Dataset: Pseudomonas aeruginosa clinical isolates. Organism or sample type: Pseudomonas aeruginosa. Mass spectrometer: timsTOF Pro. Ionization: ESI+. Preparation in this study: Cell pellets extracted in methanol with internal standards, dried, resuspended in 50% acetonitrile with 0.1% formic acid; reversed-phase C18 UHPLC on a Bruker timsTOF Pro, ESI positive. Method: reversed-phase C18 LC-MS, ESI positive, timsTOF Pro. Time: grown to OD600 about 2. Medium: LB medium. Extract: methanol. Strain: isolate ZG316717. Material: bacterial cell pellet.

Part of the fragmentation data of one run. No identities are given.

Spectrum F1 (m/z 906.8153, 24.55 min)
strong (>30%): 90.977 226.951 158.962 362.926
medium (5-30%): 430.915 294.938 174.127 221.087 847.576 547.894 498.901 566.889 135.001
weak (<5%): 239.004 180.113 393.170 174.968

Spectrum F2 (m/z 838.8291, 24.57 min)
strong (>30%): 90.976 226.951
medium (5-30%): 158.965 498.906 362.927 363.930 430.910 836.580 156.956 705.580 294.947 147.008
weak (<5%): 59.049 81.030 827.759 271.151 385.167 404.079 179.975 258.105 318.724

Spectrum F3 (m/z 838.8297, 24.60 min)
strong (>30%): 90.976 226.951
medium (5-30%): 362.927 430.917 294.940 158.964 162.049 498.902 836.576
weak (<5%): 98.097 283.302 562.543 566.885 836.605 431.922 402.316

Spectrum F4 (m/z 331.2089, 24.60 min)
strong (>30%): 331.210
medium (5-30%): 299.155 158.096 301.170 290.095 143.074 184.110 285.136 194.116 263.091 264.963 196.116
weak (<5%): 156.078 198.127 101.079 270.218 302.171

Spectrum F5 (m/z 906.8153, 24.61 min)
strong (>30%): 90.976 226.952
medium (5-30%): 362.927 158.965 430.912 294.937 227.955 248.112 156.953
weak (<5%): 174.125 174.051 132.987 384.161 125.114

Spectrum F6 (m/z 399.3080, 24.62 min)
strong (>30%): 399.308
medium (5-30%): 81.018 265.107 147.104 94.024 198.128 184.116 370.835 108.040 228.176 185.120 272.141 164.105
weak (<5%): 90.976 137.081 256.206 263.128 331.121

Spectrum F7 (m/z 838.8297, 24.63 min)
strong (>30%): 90.977 226.952
medium (5-30%): 430.913 362.926 158.964 156.952
weak (<5%): 224.940 566.890 837.223 362.947

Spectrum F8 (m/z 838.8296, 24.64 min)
strong (>30%): 90.977 226.952 362.928 158.964
medium (5-30%): 430.915 294.939 837.068 388.195 81.030 156.956 101.069 498.901 59.050 118.067 162.053 132.987 150.064
weak (<5%): 161.940 128.955 306.938 469.326 174.129

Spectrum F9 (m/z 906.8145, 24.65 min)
strong (>30%): 90.977 226.951 362.927
medium (5-30%): 158.964 430.914 498.904 174.126 294.937 713.469 171.021 634.872 864.774 181.055 905.117 69.069 228.036 295.949 133.101 158.950 218.923 605.915 638.415

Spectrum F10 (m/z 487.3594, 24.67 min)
strong (>30%): 487.362
medium (5-30%): 194.116 80.947 81.018 90.977 226.955 485.488 165.112 262.153 224.934 121.088 236.141 81.069 360.269 331.226 234.111 332.229
weak (<5%): 290.190 123.070 273.139 278.198 158.967

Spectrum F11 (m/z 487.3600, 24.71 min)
strong (>30%): 487.361
medium (5-30%): 90.975 165.111 216.923 194.117 226.952 158.965 205.085 108.089 162.126 183.099 186.080 231.104 351.151 81.021 94.028 414.273 101.070
weak (<5%): 222.130 217.993 430.343 166.123

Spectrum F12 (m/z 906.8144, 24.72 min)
strong (>30%): 90.977 226.950 362.928
medium (5-30%): 158.965 294.940 430.912 156.953 196.110 498.902 838.833 162.051
weak (<5%): 679.455 159.966 199.132 496.888 872.048

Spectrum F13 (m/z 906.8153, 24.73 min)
strong (>30%): 90.977 226.951 158.963
medium (5-30%): 362.927 91.980 292.928 498.903 430.913 98.029 294.942 212.018 104.991 345.667 501.993 625.517
weak (<5%): 156.952 176.062 567.882 432.276 372.989 71.084 428.901

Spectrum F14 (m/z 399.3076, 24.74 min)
strong (>30%): 399.307
medium (5-30%): 81.019 194.115 136.071 164.105 165.111 210.110 101.076 331.185 318.165 69.069 123.066 212.104 264.081 299.149
weak (<5%): 82.945 161.114 243.096 90.977 186.142 94.884

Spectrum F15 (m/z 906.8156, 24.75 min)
strong (>30%): 90.977 226.950 430.913 362.927
medium (5-30%): 158.967 115.076 73.045 225.255 890.588 183.101 294.938 174.133 194.120 445.282 839.682 214.158 431.065 686.649 428.898 515.265
weak (<5%): 431.914 749.572

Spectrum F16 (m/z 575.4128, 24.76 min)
strong (>30%): 575.413
medium (5-30%): 90.977 171.101 371.139 490.441 273.137 255.197 146.098 69.069 185.123 477.250 147.007 264.173 238.160 294.137 226.951 391.320 573.493 355.180 91.053 171.078 215.162

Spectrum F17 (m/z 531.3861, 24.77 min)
strong (>30%): 531.388
medium (5-30%): 158.962 90.976 226.951 101.072 489.404
weak (<5%): 133.086 503.319 199.142 515.319 275.166 264.180 498.252 185.120 125.967 334.252 191.067 444.360 160.111 201.212 192.041 211.135

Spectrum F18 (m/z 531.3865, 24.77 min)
strong (>30%): 531.386
medium (5-30%): 158.965 90.977 223.136 529.456 159.099 101.070 182.096 209.121 226.957 173.133 261.109 275.153 445.359 191.065 259.093 278.099 276.152 121.066 280.214 263.167 502.441

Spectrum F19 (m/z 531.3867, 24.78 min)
strong (>30%): 531.386
medium (5-30%): 90.975 156.079
weak (<5%): 236.140 446.381 101.072 159.101 432.364 476.419 132.987 199.134 382.238 416.329 107.011 136.109 240.173 71.083 150.130 261.059 489.410 122.925 123.043

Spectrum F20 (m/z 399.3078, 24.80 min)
strong (>30%): 399.309
medium (5-30%): 81.017 90.975 102.127 156.954 200.134 67.000 103.074 194.115 101.073 158.967 363.200
weak (<5%): 233.040 94.026 150.091 231.097 102.071 137.099 175.146 164.073 295.135 122.059

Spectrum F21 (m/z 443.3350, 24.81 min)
strong (>30%): 443.336
medium (5-30%): 106.065 70.062 80.956 376.156 170.971 86.095 172.928 400.388 401.747
weak (<5%): 60.043 69.069 250.163 134.095 163.131 155.087 297.162 248.147

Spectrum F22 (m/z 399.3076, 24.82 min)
strong (>30%): 399.308
medium (5-30%): 194.115 81.018 174.135 177.007 123.071 101.073 108.049 169.068 370.345 210.108 157.089
weak (<5%): 316.183 241.104 238.080 158.968 355.221 103.131 132.105 383.208 299.150 165.115

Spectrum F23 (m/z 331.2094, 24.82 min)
strong (>30%): 331.210
medium (5-30%): 275.161 242.125 73.030 80.972 102.080 105.047 144.080 176.143 157.089 315.183
weak (<5%): 168.082 123.039 158.095 194.114

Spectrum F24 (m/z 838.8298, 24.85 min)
strong (>30%): 226.952 90.977 362.926
medium (5-30%): 430.914 294.939 431.911 158.963 363.930 196.112 566.915 292.928 836.795 239.101 102.133 501.145 156.988 333.144
weak (<5%): 364.934 488.428 704.606 117.988 573.287

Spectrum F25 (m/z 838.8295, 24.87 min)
strong (>30%): 226.952 90.976 362.926
medium (5-30%): 430.911 158.965 294.945 60.044 101.096 158.094 554.114 444.895 456.832 190.121 836.795 91.980 296.941 502.212 431.912 174.123 188.055 71.981 398.171

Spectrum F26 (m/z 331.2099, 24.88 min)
strong (>30%): 331.209
medium (5-30%): 132.986 135.082 194.116 315.183 127.077 159.099 246.123 62.983 134.095 172.115 207.104
weak (<5%): 128.952 118.068 258.130 181.082 165.049 313.161 158.095 184.110 299.152 98.983

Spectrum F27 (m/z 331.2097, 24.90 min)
strong (>30%): 331.210
medium (5-30%): 194.111 158.097 100.075 207.101 273.140 140.051 195.119 98.984 301.162 84.966 184.112 274.171 304.171 238.169 155.074
weak (<5%): 156.083 265.105 300.164 171.111 161.121 262.075

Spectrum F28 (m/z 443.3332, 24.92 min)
strong (>30%): 443.336
medium (5-30%): 87.044 360.273 173.132 70.065 102.127 306.102 323.152 250.160 199.132
weak (<5%): 370.342 214.161 318.221 313.045 158.963 343.179 218.109 188.013 390.165

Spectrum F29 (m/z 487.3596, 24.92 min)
strong (>30%): 487.360
medium (5-30%): 165.112 194.114 158.965 90.976 81.018 80.947 202.118 94.025 88.042 197.075 445.349 226.950 444.364
weak (<5%): 62.981 148.938 311.170 358.253 174.125 175.035 261.246 306.028

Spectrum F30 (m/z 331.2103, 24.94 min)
strong (>30%): 331.209
medium (5-30%): 91.052 158.096 57.069 174.126 299.152 117.075 130.070 171.105 184.122 159.094 248.144 98.984 101.070
weak (<5%): 151.109 195.105 299.173 106.063 263.091 263.164 300.163 316.203

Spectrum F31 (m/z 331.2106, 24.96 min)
strong (>30%): 331.208
medium (5-30%): 98.983 158.097 285.134 159.097 223.128 240.268 134.097 139.111 103.055 259.130 260.126 262.007 192.003 198.127 288.158
weak (<5%): 184.115 238.159 179.032 256.127 273.137 315.188

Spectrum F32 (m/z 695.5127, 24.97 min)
strong (>30%): 695.512
medium (5-30%): 226.950 693.703 623.364 693.469 664.433 422.377 158.967 336.264 363.152 176.068 315.200 175.139 347.153 89.058 163.032 331.210 378.178 272.241 480.219 565.232 663.420

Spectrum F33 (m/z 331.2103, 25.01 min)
strong (>30%): 331.211
medium (5-30%): 174.126 171.107 205.101 300.163 143.073 94.063 158.094 170.098 194.114 246.135 257.108
weak (<5%): 105.044 177.093 263.084 105.073 265.143 287.151 208.113 154.079 172.792 217.121

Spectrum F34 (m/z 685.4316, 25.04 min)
strong (>30%): 685.432
weak (<5%): 684.644 685.642

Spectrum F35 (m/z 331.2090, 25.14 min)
strong (>30%): 331.211
medium (5-30%): 299.153 158.096 170.094 134.059 196.108 267.177 265.105 287.153 134.966 196.094 261.150 301.167 291.231 104.971 128.957 289.130
weak (<5%): 98.985 128.062 222.125 240.239 286.143

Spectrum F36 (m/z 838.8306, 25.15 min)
strong (>30%): 90.976 226.951
medium (5-30%): 430.916 362.927 156.956 294.938 59.049 115.113 172.114 498.899 158.965 428.902 173.105 796.585 57.068 837.062 194.116 175.088 127.147 298.024 300.081 377.214

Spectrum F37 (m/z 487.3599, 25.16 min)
strong (>30%): 487.360
medium (5-30%): 165.111 194.113 166.114 81.018 90.975 292.112 210.110 216.923 102.133 80.948 260.127 164.105 348.272
weak (<5%): 194.126 203.028 459.915 319.258 217.084 306.220 353.201 447.349

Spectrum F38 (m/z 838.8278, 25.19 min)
strong (>30%): 90.976 226.951
medium (5-30%): 362.923 158.964 430.914 363.930 507.395 387.193 342.213 448.294
weak (<5%): 298.025 156.963 677.447 428.907 501.900 694.613

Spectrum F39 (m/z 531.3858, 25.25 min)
strong (>30%): 531.385
medium (5-30%): 158.963 337.274 60.044 107.048 226.957 262.159 232.092 280.207 132.083 157.958 132.986 217.086 256.960
weak (<5%): 159.103 90.976 209.118 221.117 258.896 522.373 101.070 264.176

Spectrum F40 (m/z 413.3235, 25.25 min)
strong (>30%): 413.322
medium (5-30%): 123.079 59.060 89.060 90.977 198.092 156.144 278.210 107.086 248.147 174.028 277.101 298.159 272.141
weak (<5%): 367.176 190.019

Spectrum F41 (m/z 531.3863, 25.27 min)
strong (>30%): 531.387
medium (5-30%): 90.978 93.075 191.033 529.459 194.093 196.108 214.161 174.129
weak (<5%): 211.123 500.425 159.967 158.975 262.154 121.085 182.096 296.238 529.344 362.196 465.072 198.128 226.950

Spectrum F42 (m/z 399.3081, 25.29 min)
strong (>30%): 399.309
medium (5-30%): 81.017 194.117 98.984 59.062 108.041 192.101 164.108
weak (<5%): 135.079 265.103 90.976 135.006 119.074 166.119 241.175 326.179 151.091 236.127 184.110 262.076 287.087 328.194

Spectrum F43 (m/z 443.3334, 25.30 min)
strong (>30%): 443.334
medium (5-30%): 101.071 202.095 80.049
weak (<5%): 189.102 152.062 117.093 170.097 255.087 210.107 307.114 115.084 172.926 204.086 305.207 385.169 108.084 157.121 214.159 125.044 329.211 353.200

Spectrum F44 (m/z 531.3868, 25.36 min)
strong (>30%): 531.386
medium (5-30%): 158.963 90.976 158.095 177.070 236.142 502.440 144.090 134.099 241.189 174.196 190.045 191.027 210.126 429.235 225.154 275.161 404.330 490.435 228.171
weak (<5%): 105.073 175.061

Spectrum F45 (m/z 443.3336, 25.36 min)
strong (>30%): 443.333
medium (5-30%): 101.073 260.238 107.089 249.147 189.105 197.114
weak (<5%): 244.207 90.975 389.203 427.315 103.131 183.105 271.066 100.077 238.957

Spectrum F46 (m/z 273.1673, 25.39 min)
strong (>30%): 273.167
medium (5-30%): 172.078 149.099 131.965 144.084 149.072 159.067 199.130 190.999 169.077
weak (<5%): 142.063 102.127

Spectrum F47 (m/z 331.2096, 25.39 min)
strong (>30%): 331.211
medium (5-30%): 144.084 194.117 62.982 211.130 217.076 134.103 273.140
weak (<5%): 91.057 171.105 194.022 258.132 302.172 103.017 239.160 299.155 315.184 207.138 158.097 260.143 300.159 316.209

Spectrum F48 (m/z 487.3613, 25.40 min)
strong (>30%): 487.361
medium (5-30%): 165.113 80.947 194.116 216.922 81.018 86.096 210.115 94.028 150.088 226.954 195.119 196.112
weak (<5%): 59.057 485.388 71.088 214.092 275.167 158.965 419.258 90.979 144.080

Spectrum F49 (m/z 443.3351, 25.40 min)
strong (>30%): 443.334
medium (5-30%): 90.977 132.104 225.123 241.004 214.143 389.216
weak (<5%): 398.221 93.072 303.692 386.288 374.192 216.959 258.124 198.969 328.000 344.103

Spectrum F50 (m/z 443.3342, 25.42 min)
strong (>30%): 443.334
medium (5-30%): 441.432 159.089 210.087
weak (<5%): 114.128 427.377 164.053 158.965 401.210 226.947 359.262 441.323 340.100 172.032 218.092 205.095 90.977 275.156 328.297 252.177 318.221 303.289

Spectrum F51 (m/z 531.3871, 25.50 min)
strong (>30%): 531.385
medium (5-30%): 198.126 174.130 90.976 182.096 208.109 529.473 292.203
weak (<5%): 103.130 158.963 83.086 169.077 432.361 259.959 250.153 184.112 190.154 277.176 184.061 187.088 289.178 331.224

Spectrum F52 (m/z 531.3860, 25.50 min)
strong (>30%): 531.384
medium (5-30%): 158.966 90.977 185.111 261.143 240.171 170.100 354.726 120.002 210.123 159.109
weak (<5%): 503.320 74.058 280.917 191.042 268.206 416.327 258.957 282.224 376.302 193.125 505.793

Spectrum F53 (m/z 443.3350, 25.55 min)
strong (>30%): 443.333
medium (5-30%): 102.129 217.192 106.064 382.818 240.914 244.105
weak (<5%): 114.091 232.911 176.147 94.073 243.016 207.139 65.042 71.085 248.139 158.962

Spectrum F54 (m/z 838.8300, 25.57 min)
strong (>30%): 226.951 90.977 362.925
medium (5-30%): 430.914 292.929 158.964 294.938 836.687 431.918 227.962 638.648 387.181 257.216 836.796 299.049 101.072 148.111 428.910 805.062 823.246 353.021 394.166

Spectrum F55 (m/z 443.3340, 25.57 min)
strong (>30%): 443.334
medium (5-30%): 90.979 101.071 132.994 176.145 204.083 309.131 117.070 398.186 244.210 186.880 189.104 414.362
weak (<5%): 373.185 401.291 172.037 355.207 239.101 306.010

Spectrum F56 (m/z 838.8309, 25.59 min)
strong (>30%): 90.977 226.952 362.926 430.913
medium (5-30%): 158.965 174.130 91.983 295.945 294.941 733.169 205.142 764.819 431.931 509.300 259.095 496.889 568.382 593.392 324.189 287.161 217.082 305.110

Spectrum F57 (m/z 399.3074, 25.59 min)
strong (>30%): 399.309
medium (5-30%): 81.020 69.069 123.059 157.140 136.073 94.028 315.153 210.107 90.976 160.114 264.091 101.095 156.997 165.112 314.150 140.032 158.964 205.039 236.128 211.118 107.087

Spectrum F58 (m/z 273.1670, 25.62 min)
strong (>30%): 273.168
medium (5-30%): 136.944 105.045 101.071 149.093 177.093 262.022 130.065 205.049 90.089 124.082 78.040 131.966 199.135 154.074

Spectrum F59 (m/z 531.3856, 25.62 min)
strong (>30%): 531.384
medium (5-30%): 226.954 158.965 198.126 236.143 296.238 376.297 90.976 241.183 158.094 207.096 529.458 222.130 430.347
weak (<5%): 146.098 258.954 409.365 506.838 512.474 404.336 263.172 499.330

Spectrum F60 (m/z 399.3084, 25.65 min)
strong (>30%): 399.307
medium (5-30%): 194.116 144.076 94.025 192.101 69.049 184.110 81.018 90.975 140.036 156.013
weak (<5%): 101.076 199.134 171.107 299.107 109.051 152.060 210.121 354.232 62.980 223.030
